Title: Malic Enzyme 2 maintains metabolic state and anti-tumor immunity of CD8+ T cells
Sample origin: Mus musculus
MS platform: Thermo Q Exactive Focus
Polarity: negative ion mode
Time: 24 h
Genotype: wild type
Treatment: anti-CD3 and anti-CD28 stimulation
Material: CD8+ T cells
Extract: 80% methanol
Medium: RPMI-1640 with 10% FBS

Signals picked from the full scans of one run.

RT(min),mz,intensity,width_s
2.12,148.905,2.1e5,6
2.13,396.147,4.8e5,11
2.13,250.145,4.2e5,8
2.13,382.131,2.9e5,7
2.13,283.111,2.2e5,11
2.13,351.129,2.0e5,10
2.13,441.254,2.0e5,6
2.15,309.153,1.3e6,6
2.15,323.169,1.1e6,8
2.15,73.030,1.0e6,13
2.15,283.138,7.9e5,6
2.15,167.837,6.8e5,7
2.15,169.834,6.1e5,7
2.15,194.856,3.4e5,6
2.15,171.832,2.5e5,5
2.15,196.853,2.3e5,6
2.15,369.128,2.3e5,7
2.15,379.157,2.2e5,8
2.15,221.875,2.0e5,6
2.15,337.146,1.9e5,8
2.15,183.005,1.9e5,8
2.15,134.866,1.8e5,7
2.15,132.930,1.5e5,7
2.15,485.282,1.3e5,11
2.16,203.869,1.6e6,5
2.16,205.867,1.5e6,6
2.16,148.907,1.4e6,5
2.16,295.138,1.0e6,5
2.16,106.041,8.1e5,5
2.16,235.841,6.4e5,4
2.16,237.840,5.5e5,5
2.16,207.866,3.7e5,5
2.16,115.933,3.1e5,7
2.16,171.832,2.2e5,5
2.16,841.504,2.1e5,8
2.16,178.881,1.8e5,7
2.16,212.835,1.7e5,5
2.16,269.812,1.5e5,3
2.16,107.025,1.4e5,7
2.16,117.932,1.3e5,6
